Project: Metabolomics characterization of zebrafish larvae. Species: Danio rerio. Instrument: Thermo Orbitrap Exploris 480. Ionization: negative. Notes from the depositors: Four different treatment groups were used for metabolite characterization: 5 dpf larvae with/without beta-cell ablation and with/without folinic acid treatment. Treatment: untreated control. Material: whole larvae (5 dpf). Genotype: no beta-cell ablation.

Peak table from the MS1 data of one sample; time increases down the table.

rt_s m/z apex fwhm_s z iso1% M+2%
434 251.054 7.0e4 7 - - -
434 172.958 7.0e4 10 - - -
434 555.136 6.7e4 4 - - -
434 72.009 6.6e4 3 - - -
434 141.895 6.6e4 6 - - -
434 277.086 5.7e4 4 - - -
434 115.015 5.6e4 3 - - -
434 235.046 5.3e4 4 - - -
434 223.046 4.4e5 5 - - -
434 347.048 3.7e5 3 - - -
434 308.099 3.5e5 4 - - -
434 283.022 3.3e5 3 - - -
434 345.051 2.2e5 3 - - -
434 272.161 1.3e5 5 - - -
434 349.070 1.2e5 4 - - -
434 554.246 1.0e5 5 - - -
434 471.210 9.7e4 5 - - -
434 271.108 8.8e4 3 - - -
435 140.987 3.2e5 8 - - -
435 492.713 3.0e5 4 2 55 -
435 476.091 1.8e5 3 - - -
435 549.230 1.7e5 4 2 97 -
435 136.024 1.5e5 5 - - -
435 464.202 1.3e5 4 - - -
435 301.119 1.2e5 3 - - -
435 300.933 9.5e4 3 - - -
435 297.016 9.3e4 3 - - -
435 585.252 8.9e4 4 - - -
435 129.056 7.5e4 20 - - -
435 158.939 6.4e4 7 - - -
435 420.568 6.1e4 5 - - -
436 457.194 4.9e5 3 2 40 -
436 393.129 4.9e5 3 - - -
436 625.120 3.9e5 3 - - -
436 376.064 3.9e5 3 - - -
436 394.039 3.8e5 3 - - -
436 344.015 3.4e5 3 - - -
436 347.013 3.2e5 3 - - -
436 331.947 3.2e5 3 - - -
436 360.071 3.0e5 4 - - -
436 195.051 2.7e5 7 - - -
436 448.590 2.7e5 5 - - -
436 218.034 2.5e5 5 - - -
436 519.064 2.4e5 3 - - -
436 475.130 2.1e5 3 - - -
436 412.078 2.1e5 4 - - -
436 382.039 2.0e5 3 - - -
436 98.972 2.0e5 4 - - -
436 312.558 2.0e5 3 - - -
436 567.141 1.9e5 3 - - -
436 360.178 1.9e5 3 - - -
436 303.035 1.8e5 3 - - -
436 419.702 1.7e5 3 - - -
436 381.108 1.5e5 4 - - -
436 843.715 1.5e5 3 3 136 -
436 287.020 1.5e5 4 - - -
436 534.083 1.4e5 3 - - -
436 392.052 1.3e5 3 - - -
436 515.639 1.3e5 3 - - -
436 176.949 1.3e5 3 - - -
436 178.945 1.3e5 3 - - -
436 120.070 1.3e5 4 - - -
436 298.024 1.3e5 7 - - -
436 409.924 1.2e5 3 - - -
436 411.577 1.2e5 3 - - -
436 216.979 1.1e5 3 - - -
436 392.126 1.1e5 3 - - -
436 250.964 1.1e5 3 - - -
436 325.055 1.1e5 4 - - -
436 356.183 1.1e5 5 - - -
436 123.969 1.1e5 3 - - -
436 393.909 1.0e5 3 - - -
436 391.122 9.7e4 3 - - -
436 163.025 9.6e4 14 - - -
436 311.989 9.6e4 3 - - -
436 858.054 8.9e4 4 3 123 -
436 515.137 8.2e4 3 - - -
436 455.166 8.1e4 4 - - -
436 308.038 7.7e4 3 - - -
436 238.987 7.1e4 3 - - -
436 412.040 7.1e4 4 - - -
436 312.992 6.4e4 3 - - -
436 158.993 6.0e4 3 - - -
436 149.009 5.8e4 4 - - -
436 187.109 5.3e4 4 - - -
436 613.140 5.6e5 3 - - -
436 452.223 5.3e5 3 - - -
436 249.978 5.1e5 3 - - -
436 271.926 5.0e5 4 1 11 -
436 339.983 4.9e5 3 - - -
436 413.043 4.1e5 4 - - -
436 363.019 3.3e5 3 - - -
436 347.025 3.2e5 3 - - -
436 182.013 2.9e5 3 - - -
436 327.984 2.8e5 3 1 22 -
436 174.005 2.8e5 3 - - -
436 404.976 2.6e5 3 - - -
436 259.076 2.6e5 3 - - -
436 412.112 2.5e5 4 - - -
436 342.000 2.5e5 3 - - -
